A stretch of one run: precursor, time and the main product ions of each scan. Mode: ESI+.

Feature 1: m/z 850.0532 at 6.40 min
Mass                relative abundance
163.954             0.22
208.808             0.20
364.038             0.20
365.018             0.19
417.895             0.20
443.472             0.26
528.932             0.28
582.907             0.19
598.886             0.19
636.942             0.23
664.134             0.19
666.535             0.19
716.558             0.19
807.584             0.21
807.993             1.00
809.003             0.35
809.065             0.23
837.011             0.20

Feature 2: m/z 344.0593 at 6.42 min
Mass                relative abundance
97.021              0.33
137.043             0.46
138.046             0.29
170.044             0.28
176.987             0.29
192.997             0.28
215.029             0.32
235.039             0.31
240.049             0.40
241.262             0.32
257.998             0.29
262.012             0.40
266.983             0.29
284.051             0.30
296.018             0.29
303.014             0.41
311.003             0.34
344.059             1.00

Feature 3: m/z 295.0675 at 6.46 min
Mass                relative abundance
105.069             0.14
125.155             0.10
130.076             0.10
137.044             0.11
146.989             0.09
150.977             0.07
156.963             0.10
159.028             1.00
159.055             0.12
181.026             0.09
193.033             0.08
203.002             0.07
216.984             0.08
220.008             0.11
230.982             0.11
246.975             0.09
255.033             0.13
277.166             0.08

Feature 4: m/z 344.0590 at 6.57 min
Mass                relative abundance
137.049             0.52
150.983             0.13
152.032             0.13
169.016             0.16
169.076             0.13
170.041             0.40
173.225             0.15
186.914             0.14
197.060             0.13
198.929             0.13
200.966             0.13
257.963             0.13
263.993             0.13
279.007             0.14
287.103             0.14
308.044             0.15
327.020             0.13
344.056             1.00

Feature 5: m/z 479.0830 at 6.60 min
Mass                relative abundance
136.934             0.29
137.048             1.00
204.012             0.27
224.040             0.36
255.072             0.25
280.970             0.27
284.021             0.29
288.030             0.26
291.995             0.26
292.753             0.25
319.002             0.28
327.034             0.32
338.009             0.31
340.966             0.25
359.907             0.26
378.037             0.25
443.958             0.26
479.079             0.33

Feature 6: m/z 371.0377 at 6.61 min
Mass                relative abundance
137.047             1.00
151.058             0.25
159.029             0.36
174.994             0.24
193.008             0.29
234.992             0.30
249.017             0.25
270.984             0.25
276.955             0.26
288.945             0.28
312.056             0.25
313.022             0.25
316.956             0.25
333.949             0.24
334.968             0.27
337.103             0.26
342.951             0.27
354.883             0.34

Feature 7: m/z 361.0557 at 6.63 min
Mass                relative abundance
114.039             0.15
126.002             0.15
137.013             0.19
137.046             0.34
138.046             0.17
152.054             0.32
174.027             0.20
193.000             0.20
217.984             0.16
224.037             1.00
225.057             0.20
256.012             0.18
292.070             0.15
302.990             0.16
311.028             0.28
326.991             0.17
329.038             0.20
338.357             0.19

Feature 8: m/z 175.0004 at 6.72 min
Mass                relative abundance
95.009              0.25
98.976              0.28
109.993             0.24
110.043             0.23
118.926             0.23
118.999             0.25
124.962             0.25
133.976             0.28
137.045             0.81
142.016             0.24
142.983             0.26
145.004             0.53
156.024             0.31
156.045             0.29
164.974             0.37
164.992             0.26
165.024             1.00
172.971             0.25

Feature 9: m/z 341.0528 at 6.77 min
Mass                relative abundance
97.029              0.34
152.038             0.40
158.007             0.34
166.077             0.38
170.040             0.95
205.016             0.36
214.982             0.36
215.020             1.00
216.015             0.37
259.029             0.43
272.020             0.45
272.049             0.36
276.988             0.36
293.015             0.44
301.041             0.42
305.946             0.37
320.052             0.41
339.187             0.43

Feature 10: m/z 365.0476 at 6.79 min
Mass                relative abundance
137.045             1.00
144.027             0.41
159.024             0.77
192.998             0.44
212.911             0.42
220.038             0.43
230.048             0.48
251.985             0.47
257.022             0.55
276.012             0.54
285.054             0.42
287.699             0.42
307.750             0.51
316.979             0.47
320.924             0.47
330.314             0.54
350.050             0.46
363.174             0.60

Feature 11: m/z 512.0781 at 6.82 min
Mass                relative abundance
137.049             1.00
148.055             0.39
152.155             0.33
227.987             0.34
300.035             0.34
305.102             0.33
325.048             0.48
329.971             0.35
365.033             0.36
368.094             0.35
374.877             0.42
382.010             0.39
390.989             0.35
400.928             0.36
413.505             0.40
436.893             0.42
441.494             0.56
453.973             0.49

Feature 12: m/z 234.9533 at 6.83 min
Mass                relative abundance
113.035             0.38
138.048             0.36
155.008             0.41
168.074             0.33
181.018             0.37
184.959             0.32
189.976             0.44
192.021             0.38
193.999             0.34
194.972             0.37
198.010             0.39
204.950             0.34
206.879             0.35
206.973             0.36
216.944             1.00
221.947             0.34
229.000             0.36
230.045             0.45

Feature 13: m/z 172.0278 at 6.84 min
Mass                relative abundance
70.104              0.44
106.957             0.40
112.002             0.37
116.926             0.56
118.012             0.49
120.999             0.32
128.982             0.33
129.990             0.34
130.008             0.62
134.938             1.00
136.946             0.34
137.029             0.34
140.951             0.39
152.960             0.33
153.995             0.34
156.966             0.42
160.027             0.34
165.008             0.38

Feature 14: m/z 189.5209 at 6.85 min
Mass                relative abundance
91.876              0.43
98.952              0.48
107.998             0.54
109.990             0.43
114.019             0.43
123.025             0.41
125.986             0.46
128.989             0.42
132.023             0.49
137.018             0.46
149.026             1.00
152.954             0.60
158.028             0.63
160.029             0.42
160.969             0.45
163.009             0.41
167.034             0.85
181.031             0.83

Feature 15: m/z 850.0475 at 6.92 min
Mass                relative abundance
344.069             0.45
451.934             0.33
572.731             0.18
675.982             1.00
676.956             0.23
689.080             0.15
691.049             0.27
708.057             0.24
711.373             0.22
718.040             0.19
718.077             0.36
724.030             0.29
734.598             0.29
773.466             0.21
793.346             0.39
808.015             0.85
809.014             0.62
850.047             0.39

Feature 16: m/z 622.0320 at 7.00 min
Mass                relative abundance
137.046             0.71
165.054             0.29
186.001             0.24
241.018             0.23
269.070             0.24
287.069             0.22
295.061             0.26
305.106             0.28
364.073             0.30
459.204             0.26
477.657             0.26
477.984             0.29
513.457             0.24
524.041             0.27
562.724             0.25
573.345             0.23
607.119             0.26
622.028             1.00

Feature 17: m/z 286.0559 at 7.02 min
Mass                relative abundance
113.067             0.31
130.052             0.73
137.045             0.34
148.060             0.33
152.055             1.00
159.032             0.50
182.963             0.35
186.995             0.30
190.028             0.41
195.014             0.35
199.022             0.32
223.919             0.30
237.056             0.37
247.022             0.34
255.066             0.32
260.926             0.48
262.329             0.32
284.038             0.37

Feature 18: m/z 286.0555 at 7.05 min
Mass                relative abundance
109.955             0.41
152.058             1.00
153.065             0.52
159.021             0.75
160.974             0.38
190.006             0.42
198.991             0.38
212.027             0.44
218.017             0.44
218.122             0.38
220.930             0.38
222.042             0.39
234.960             0.39
237.898             0.37
240.007             0.48
247.951             0.47
258.069             0.49
284.152             0.44

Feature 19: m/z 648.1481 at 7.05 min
Mass                relative abundance
140.001             0.11
170.043             0.23
187.825             0.10
198.041             0.35
222.006             0.11
265.079             0.11
327.082             1.00
328.123             0.11
343.058             0.18
344.061             0.33
345.050             0.17
347.974             0.12
450.063             0.10
455.029             0.12
482.558             0.11
493.986             0.10
513.047             0.13
540.542             0.11

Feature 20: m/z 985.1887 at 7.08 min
Mass                relative abundance
148.055             0.18
170.042             0.18
305.098             0.22
327.120             0.18
343.043             0.19
344.060             1.00
360.122             0.19
361.049             0.18
490.074             0.21
621.127             0.19
659.602             0.24
664.119             0.39
664.206             0.19
665.119             0.49
666.117             0.34
667.121             0.16
681.085             0.21
715.036             0.19

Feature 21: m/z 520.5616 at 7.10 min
Mass                relative abundance
137.051             0.48
159.025             0.47
276.075             0.48
290.019             0.45
300.052             0.49
302.229             0.54
344.067             0.54
359.040             0.54
407.000             0.46
415.848             0.55
445.980             0.49
452.132             0.46
458.556             0.47
474.035             0.49
480.481             0.46
507.490             0.66
514.061             0.48
520.560             1.00

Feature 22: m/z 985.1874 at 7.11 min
Mass                relative abundance
266.003             0.32
299.075             0.40
327.066             0.34
343.040             0.54
344.065             0.99
349.058             0.31
361.051             0.33
385.032             0.31
454.859             0.34
664.109             1.00
665.127             0.36
666.106             0.51
666.642             0.41
667.113             0.41
681.505             0.34
705.044             0.32
750.686             0.36
764.549             0.47

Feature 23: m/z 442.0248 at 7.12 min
Mass                relative abundance
137.047             0.41
159.029             0.56
183.030             0.38
268.001             0.45
283.027             0.46
296.008             0.47
300.986             0.48
304.980             0.43
306.977             0.42
341.038             0.48
360.020             0.69
361.070             0.54
379.000             0.38
386.000             0.44
406.005             0.63
406.057             0.39
424.012             1.00
425.506             0.48

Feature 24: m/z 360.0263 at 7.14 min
Mass                relative abundance
115.042             0.31
148.064             0.30
186.010             0.53
226.066             0.28
229.028             1.00
230.040             0.32
240.025             0.30
257.041             0.28
265.964             0.32
299.997             0.34
322.036             0.29
322.065             0.28
342.977             0.30
343.051             0.40
343.959             0.30
348.980             0.27
351.973             0.30
360.032             0.79

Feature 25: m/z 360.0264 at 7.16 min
Mass                relative abundance
125.073             0.44
130.047             0.42
157.022             0.45
204.029             0.47
222.006             0.38
229.031             1.00
251.997             0.37
256.028             0.50
273.014             0.42
276.012             0.42
294.068             0.45
298.057             0.40
313.058             0.38
323.716             0.39
328.030             0.43
343.039             0.48
354.828             0.53
360.027             0.94

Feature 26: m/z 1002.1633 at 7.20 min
Mass                relative abundance
148.059             0.28
303.063             0.28
361.024             0.29
361.051             0.28
361.981             0.31
378.028             0.40
508.131             0.37
522.562             0.30
612.135             0.31
663.063             0.39
680.074             0.45
681.097             1.00
681.219             0.40
682.105             0.60
683.091             0.33
688.084             0.29
694.051             0.28
842.144             0.30

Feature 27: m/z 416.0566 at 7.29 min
Mass                relative abundance
113.029             0.46
130.051             0.39
144.027             0.44
159.029             0.62
210.002             0.44
218.007             0.44
259.982             0.45
282.021             0.54
285.034             0.47
294.058             0.79
297.045             0.48
322.084             0.50
334.076             0.41
341.048             1.00
342.057             0.47
349.024             0.50
368.067             0.53
372.997             0.45

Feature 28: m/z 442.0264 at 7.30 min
Mass                relative abundance
130.051             0.40
169.060             0.42
173.005             0.38
210.031             0.39
233.979             0.40
241.055             0.42
263.996             0.38
318.014             0.49
322.026             0.39
341.057             0.41
343.040             0.66
344.004             0.55
360.028             0.44
406.002             0.66
407.009             0.79
420.471             0.42
424.011             1.00
442.033             0.40

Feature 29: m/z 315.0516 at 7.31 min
Mass                relative abundance
124.021             0.40
137.048             0.63
140.010             0.73
186.007             0.93
191.036             0.52
210.874             0.41
214.001             0.51
227.933             0.43
245.973             0.50
249.991             1.00
251.055             0.45
265.021             0.44
281.000             0.50
282.964             0.42
284.022             0.42
294.914             0.83
296.998             0.60
313.070             0.41

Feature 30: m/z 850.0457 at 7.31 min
Mass                relative abundance
137.048             0.26
269.096             0.23
344.069             0.31
366.102             0.27
369.037             0.25
378.018             0.29
428.654             0.23
505.499             0.28
507.495             0.24
516.042             0.24
654.057             0.28
658.515             0.26
717.996             0.40
724.940             0.25
808.002             1.00
809.014             0.42
810.035             0.27
850.042             0.30

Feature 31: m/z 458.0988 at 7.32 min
Mass                relative abundance
50.934              0.64
130.049             0.70
137.040             0.80
173.044             0.47
189.968             0.64
268.034             0.58
286.049             0.48
310.159             0.48
327.085             0.57
329.044             0.55
333.061             0.93
360.042             1.00
361.023             0.74
365.952             0.54
379.051             0.58
392.091             0.58
425.457             0.48
456.162             0.51

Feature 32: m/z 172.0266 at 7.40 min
Mass                relative abundance
106.971             0.37
116.025             0.34
116.930             0.60
124.958             0.36
131.975             0.43
133.973             0.52
134.937             0.66
137.032             0.37
138.966             0.40
140.001             0.34
146.995             0.39
149.002             0.36
152.950             1.00
154.961             0.39
155.992             0.37
156.966             0.78
163.961             0.38
168.985             0.36

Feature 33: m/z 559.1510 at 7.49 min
Mass                relative abundance
111.011             0.30
137.044             0.49
154.123             0.34
156.930             0.36
159.027             0.34
160.032             0.29
256.016             0.43
263.082             0.34
269.080             0.28
291.073             1.00
325.020             0.28
360.002             0.32
383.995             0.32
439.470             0.28
486.905             0.32
496.597             0.29
501.016             0.38
513.074             0.37

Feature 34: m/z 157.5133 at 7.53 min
Mass                relative abundance
97.954              0.29
97.972              0.34
100.075             0.27
101.058             0.42
106.991             0.35
107.033             0.26
107.998             0.36
115.968             0.64
116.973             0.52
116.993             0.29
124.969             0.57
125.001             0.33
130.049             0.27
133.980             1.00
134.949             0.43
134.991             0.35
142.987             0.48
155.035             0.30

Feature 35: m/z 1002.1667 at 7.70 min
Mass                relative abundance
137.045             0.32
230.990             0.19
291.069             0.18
329.000             0.19
343.077             0.21
344.060             0.25
348.067             0.21
366.043             0.18
386.157             0.20
507.076             0.22
508.073             0.23
552.040             0.20
578.102             0.17
639.011             0.20
681.092             1.00
682.075             0.24
691.587             0.22
757.030             0.17

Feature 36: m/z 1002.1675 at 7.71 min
Mass                relative abundance
137.045             0.41
187.128             0.27
196.982             0.25
298.034             0.22
333.070             0.25
344.064             0.54
349.077             0.22
360.046             0.31
361.035             0.22
507.070             0.24
508.079             0.43
558.506             0.23
611.890             0.23
612.146             0.26
633.033             0.23
681.092             1.00
682.094             0.42
1002.181            0.29

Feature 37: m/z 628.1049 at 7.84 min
Mass                relative abundance
137.040             0.24
148.061             0.62
152.037             0.45
153.061             0.24
212.094             0.23
269.083             0.31
270.134             0.25
305.093             0.85
306.094             0.24
322.068             0.39
327.078             1.00
328.088             0.23
329.086             0.23
403.940             0.23
486.962             0.33
523.530             0.26
539.017             0.23
552.572             0.24

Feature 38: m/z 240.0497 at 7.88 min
Mass                relative abundance
101.012             1.00
124.988             0.69
125.995             0.84
133.046             0.69
134.941             0.72
139.050             0.90
143.027             0.88
152.997             0.69
165.058             0.84
173.029             0.79
187.014             0.72
190.034             0.87
196.915             0.71
209.985             0.72
211.047             0.76
222.107             0.71
230.926             0.75
237.962             0.75

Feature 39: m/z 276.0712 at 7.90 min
Mass                relative abundance
129.019             0.37
134.945             0.34
135.005             0.42
140.000             0.34
141.864             0.37
142.960             0.35
146.017             0.66
150.967             0.40
154.027             0.41
157.055             0.35
172.995             0.41
175.970             0.35
199.036             0.38
214.129             0.37
227.978             0.37
234.952             1.00
242.915             0.34
261.897             0.41

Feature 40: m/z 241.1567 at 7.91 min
Mass                relative abundance
52.969              0.27
110.975             0.32
128.106             0.23
137.045             0.21
140.001             0.24
150.048             0.25
157.025             0.23
159.027             0.25
163.019             0.30
166.187             0.21
190.187             0.24
198.993             0.24
203.978             0.24
207.990             0.23
212.018             0.24
218.004             0.26
228.960             0.22
241.154             1.00

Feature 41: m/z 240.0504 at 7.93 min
Mass                relative abundance
89.991              0.71
134.943             1.00
137.044             0.59
139.013             0.60
148.188             0.66
150.963             0.60
152.059             0.57
154.944             0.56
155.033             0.76
155.157             0.66
166.072             0.59
177.072             0.59
189.026             0.71
190.034             0.74
191.046             0.68
193.105             0.73
196.075             0.59
217.051             0.61

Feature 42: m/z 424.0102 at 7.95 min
Mass                relative abundance
97.072              0.31
137.042             0.58
159.024             0.82
176.060             0.33
192.981             0.35
219.841             0.35
224.062             0.33
255.064             0.32
282.997             0.32
290.919             0.42
291.067             1.00
292.070             0.81
305.029             0.41
341.055             0.32
343.042             0.31
361.023             0.39
364.881             0.31
409.036             0.37

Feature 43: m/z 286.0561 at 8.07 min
Mass                relative abundance
112.054             0.39
136.035             0.41
139.003             0.44
152.057             1.00
153.052             0.46
165.028             0.44
166.016             0.40
189.024             0.33
199.024             0.36
216.943             0.38
218.004             0.36
223.006             0.47
224.884             0.41
234.951             0.38
239.010             0.35
245.017             0.38
260.050             0.45
266.977             0.38

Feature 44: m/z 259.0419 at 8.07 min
Mass                relative abundance
133.135             0.24
147.076             0.55
153.044             0.26
156.958             0.25
156.978             0.26
163.962             0.25
172.963             0.24
174.991             0.39
190.045             0.29
192.032             0.24
192.999             0.25
212.056             0.26
216.914             0.27
221.009             0.25
221.048             0.30
227.012             0.31
238.997             0.25
259.042             1.00

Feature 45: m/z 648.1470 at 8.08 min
Mass                relative abundance
153.045             0.19
159.022             0.20
198.041             0.32
245.082             0.23
256.054             0.20
282.048             0.17
326.136             0.17
327.076             1.00
344.060             0.32
345.064             0.54
401.020             0.20
422.027             0.19
440.383             0.19
479.471             0.18
484.543             0.19
501.929             0.21
517.077             0.20
520.097             0.18

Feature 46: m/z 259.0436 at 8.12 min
Mass                relative abundance
110.033             0.90
130.056             0.54
136.025             0.76
153.042             0.78
167.037             0.58
177.997             0.56
182.023             0.53
183.986             0.57
191.005             0.57
196.940             0.49
197.012             0.54
199.026             0.65
209.018             0.49
212.022             0.56
214.012             0.54
216.048             0.51
234.949             0.72
259.041             1.00

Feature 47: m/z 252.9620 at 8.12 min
Mass                relative abundance
71.080              0.13
91.122              0.13
142.039             0.13
177.001             0.11
181.026             0.10
190.025             0.13
190.987             0.17
193.003             0.10
196.917             0.11
198.932             0.51
216.938             0.40
218.954             0.11
228.945             0.12
234.952             1.00
235.953             0.17
236.995             0.11
238.902             0.14
245.017             0.14

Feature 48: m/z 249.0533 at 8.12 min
Mass                relative abundance
62.041              0.79
65.072              0.81
96.996              0.82
117.848             0.82
130.051             0.74
142.018             0.93
153.037             0.68
157.057             1.00
162.940             0.75
173.039             0.71
173.935             0.91
183.108             0.66
185.013             0.71
190.025             0.85
199.013             0.76
202.920             0.81
211.021             0.66
232.922             0.72

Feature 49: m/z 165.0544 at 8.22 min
Mass                relative abundance
96.004              0.35
105.002             0.41
106.963             0.30
115.969             0.34
124.974             0.69
126.011             0.32
127.022             0.32
131.979             0.30
132.018             0.42
133.981             1.00
134.032             0.33
134.943             0.38
142.982             0.41
143.982             0.31
146.970             0.31
148.072             0.29
153.041             0.36
162.993             0.43

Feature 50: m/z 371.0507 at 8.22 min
Mass                relative abundance
57.046              0.47
91.031              0.50
174.155             0.54
174.991             0.64
200.103             0.46
219.066             0.46
227.018             0.50
266.986             0.50
282.168             0.58
283.017             0.51
292.968             0.46
303.964             0.54
336.078             0.50
336.868             0.72
337.954             0.56
354.881             1.00
362.954             0.56
368.976             0.49

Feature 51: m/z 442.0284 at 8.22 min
Mass                relative abundance
154.091             0.38
187.011             0.36
222.045             0.71
258.030             0.34
291.070             0.55
315.868             0.35
315.990             0.32
322.090             0.32
331.997             0.54
350.013             0.32
361.053             0.32
363.016             0.44
385.942             0.36
390.027             0.40
398.984             0.36
406.000             1.00
424.918             0.32
427.086             0.36

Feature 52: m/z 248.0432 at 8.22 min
Mass                relative abundance
110.038             0.57
110.989             0.56
113.033             0.63
121.990             0.57
136.014             0.76
138.999             0.50
153.040             1.00
160.027             0.57
173.021             0.92
174.980             0.57
192.923             0.56
194.043             0.55
209.005             0.82
212.836             0.54
212.921             0.52
221.947             0.53
228.973             0.67
240.025             0.54

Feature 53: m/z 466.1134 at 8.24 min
Mass                relative abundance
152.001             0.42
153.024             0.40
153.041             1.00
162.018             0.56
171.010             0.39
207.982             0.44
216.033             0.44
245.067             0.40
319.054             0.45
337.068             0.92
356.032             0.43
358.976             0.41
370.015             0.44
390.970             0.44
391.089             0.41
415.958             0.44
449.110             0.42
466.111             0.72

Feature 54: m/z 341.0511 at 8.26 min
Mass                relative abundance
110.979             0.24
133.055             0.31
137.047             0.36
148.060             0.26
170.040             0.25
186.001             0.24
194.018             0.43
199.974             0.21
212.071             0.25
254.025             0.31
293.002             0.36
294.058             0.23
311.035             0.26
318.033             0.42
318.922             0.22
332.091             0.27
333.056             0.26
341.053             1.00

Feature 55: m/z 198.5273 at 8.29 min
Mass                relative abundance
92.047              0.38
131.053             0.36
135.991             0.34
138.952             0.43
140.988             0.61
150.999             0.38
153.026             0.34
153.041             0.33
156.972             0.62
157.012             0.44
158.017             0.37
162.002             0.38
171.974             0.41
174.979             0.47
176.977             0.56
182.984             0.34
190.023             1.00
192.987             0.54

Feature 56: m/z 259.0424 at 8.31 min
Mass                relative abundance
47.920              0.43
97.968              0.41
110.037             0.46
136.031             0.46
153.039             1.00
170.023             0.48
171.992             0.44
182.028             0.43
190.984             0.63
193.003             0.62
199.004             0.45
200.004             0.50
213.016             0.54
222.991             0.49
233.858             0.48
234.929             0.43
237.041             0.49
259.042             0.72

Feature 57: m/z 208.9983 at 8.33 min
Mass                relative abundance
106.967             0.55
133.981             0.49
141.985             0.47
142.987             0.44
146.096             0.41
153.041             0.47
162.935             0.44
163.962             0.43
166.021             0.39
168.989             1.00
174.993             0.42
183.957             0.41
184.016             0.39
188.021             0.42
188.999             0.41
191.996             0.41
196.976             0.45
203.961             0.47

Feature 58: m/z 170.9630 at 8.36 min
Mass                relative abundance
114.008             0.36
116.929             0.63
116.971             0.43
124.968             0.42
126.963             0.39
128.032             0.50
130.004             0.48
131.008             0.41
133.974             0.54
134.943             0.98
142.016             0.49
150.980             0.67
152.951             1.00
153.009             0.39
153.046             0.41
163.959             0.55
165.975             0.42
170.966             0.68

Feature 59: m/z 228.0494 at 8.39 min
Mass                relative abundance
106.011             0.57
107.977             0.66
108.055             0.52
120.953             0.49
129.019             0.54
130.056             0.66
143.003             0.61
148.920             0.51
156.969             0.70
166.961             0.51
168.954             0.58
174.984             0.66
177.003             0.58
179.909             0.77
184.970             1.00
186.001             0.52
190.023             0.54
199.013             0.52

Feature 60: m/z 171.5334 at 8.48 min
Mass                relative abundance
95.992              0.32
106.994             0.30
107.971             0.32
113.033             0.34
115.037             0.40
124.019             0.33
124.973             0.61
133.027             0.39
133.935             0.32
133.980             0.45
134.942             0.55
143.982             0.40
145.979             0.51
152.955             0.95
160.027             0.39
163.959             0.37
165.008             0.31
168.989             1.00

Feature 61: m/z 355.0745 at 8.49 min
Mass                relative abundance
113.039             0.46
137.043             0.37
137.070             0.49
170.986             0.45
193.011             0.46
194.927             0.51
205.010             0.36
212.924             0.46
217.039             0.40
221.000             1.00
229.018             0.40
254.047             0.37
276.882             0.39
289.057             0.40
302.035             0.48
313.002             0.56
328.960             0.44
339.872             0.41

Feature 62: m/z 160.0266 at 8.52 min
Mass                relative abundance
103.057             0.32
106.990             1.00
107.016             0.38
107.047             0.38
113.037             0.47
115.042             0.32
116.838             0.19
116.975             0.39
117.965             0.38
124.999             0.47
134.991             0.27
143.986             0.30
147.018             0.45

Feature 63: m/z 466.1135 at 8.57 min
Mass                relative abundance
113.034             0.43
153.000             0.33
180.992             0.30
188.141             0.38
198.021             0.36
215.008             0.30
256.977             0.32
301.038             0.43
319.063             0.79
337.077             1.00
339.025             0.29
357.065             0.36
381.979             0.30
389.054             0.39
391.080             0.53
457.126             0.32
464.088             0.36
466.120             0.78

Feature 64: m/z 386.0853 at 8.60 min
Mass                relative abundance
150.989             0.40
207.033             0.34
228.897             0.39
237.987             0.36
238.976             0.36
257.082             0.36
264.049             1.00
267.059             0.82
268.068             0.34
273.052             0.51
274.054             0.35
307.018             0.36
317.003             0.38
326.063             0.45
340.078             0.43
340.889             0.35
341.987             0.38
384.017             0.36

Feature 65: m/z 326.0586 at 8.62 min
Mass                relative abundance
137.041             0.40
150.992             0.40
155.045             0.40
165.031             0.49
168.985             0.47
198.029             0.40
201.997             0.38
210.032             0.44
216.998             0.81
219.037             0.53
251.912             0.43
257.070             0.57
263.014             0.57
267.059             0.40
301.027             0.91
302.163             0.39
310.989             0.43
326.057             1.00

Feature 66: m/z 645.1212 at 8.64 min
Mass                relative abundance
113.032             0.25
219.045             0.27
267.053             0.28
368.888             0.24
398.059             0.27
398.088             0.74
398.996             0.27
401.050             1.00
406.498             0.25
415.946             0.24
468.075             0.26
484.981             0.26
487.072             0.27
503.927             0.25
536.956             0.24
592.538             0.27
614.068             0.24
645.128             0.31

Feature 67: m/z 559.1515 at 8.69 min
Mass                relative abundance
159.031             0.37
176.060             0.22
184.972             0.24
195.014             0.22
220.971             0.23
239.025             0.23
267.056             0.29
291.067             1.00
293.017             0.25
297.972             0.23
319.064             0.26
339.048             0.24
348.033             0.27
405.062             0.22
449.793             0.22
462.546             0.29
482.104             0.22
509.468             0.23

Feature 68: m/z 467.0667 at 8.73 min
Mass                relative abundance
113.027             0.54
155.021             0.57
162.020             0.63
198.018             0.47
216.034             0.72
226.009             0.49
230.075             0.50
234.052             0.47
319.062             0.79
327.048             0.54
337.073             0.63
339.045             0.68
378.006             0.47
383.056             0.53
391.084             1.00
404.436             0.54
411.017             0.47
434.975             0.50

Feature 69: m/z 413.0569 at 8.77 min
Mass                relative abundance
98.986              0.53
115.037             0.45
165.056             0.42
203.019             0.41
220.974             0.44
257.981             0.45
283.031             0.83
293.022             0.52
305.046             0.44
307.088             0.49
317.677             0.54
319.064             1.00
327.027             0.50
345.035             0.46
346.016             0.45
355.069             0.43
369.010             0.47
388.046             0.48

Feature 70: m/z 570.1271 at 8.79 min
Mass                relative abundance
113.037             0.14
137.046             0.19
170.026             0.12
257.077             0.23
262.028             0.11
267.022             0.12
271.029             0.16
295.031             0.12
307.057             0.13
319.039             0.14
326.056             1.00
327.057             0.17
338.071             0.11
344.016             0.11
386.078             0.15
448.083             0.11
492.004             0.11
527.110             0.11

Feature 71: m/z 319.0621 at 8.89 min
Mass                relative abundance
130.049             0.72
136.070             0.70
142.051             0.68
177.040             0.64
194.046             0.70
197.045             0.91
234.954             0.83
256.152             0.67
258.046             0.77
260.053             0.75
270.948             0.91
273.064             0.68
276.080             0.80
278.950             0.81
283.010             0.77
300.996             0.72
303.953             0.65
309.070             1.00

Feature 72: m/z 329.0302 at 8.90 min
Mass                relative abundance
113.031             0.45
142.026             0.36
150.984             1.00
159.979             0.36
168.988             0.39
191.038             0.37
196.982             0.44
201.069             0.36
216.035             0.35
257.084             0.55
262.036             0.54
266.029             0.35
282.054             0.35
295.039             0.38
301.039             0.59
319.057             0.65
323.004             0.35
327.074             0.51

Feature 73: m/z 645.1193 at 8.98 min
Mass                relative abundance
156.988             0.30
253.017             0.34
269.090             0.30
291.065             0.28
323.012             0.29
357.009             0.37
401.049             1.00
402.061             0.44
405.048             0.28
411.844             0.28
418.977             0.31
455.385             0.30
468.063             0.35
468.570             0.29
506.005             0.31
557.534             0.30
637.114             0.35
642.091             0.31

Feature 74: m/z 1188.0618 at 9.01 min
Mass                relative abundance
87.000              0.13
137.046             0.20
153.938             0.11
187.052             0.12
230.009             0.12
267.059             1.00
267.095             0.14
268.058             0.12
269.086             0.11
450.177             0.10
613.152             0.11
614.170             0.11
832.915             0.13
943.998             0.89
944.998             0.27
946.004             0.12
949.197             0.11
1019.057            0.12

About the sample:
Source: Mus musculus
Mass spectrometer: maXis
Study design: Mass spectrometry of mouse samples from a maternal immune stimulation model of autism. Samples cover feces, intestine, cecum, brain and serum, plus plant feed and control runs.
Material: brain
Data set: Autism MIA mouse model 20140808
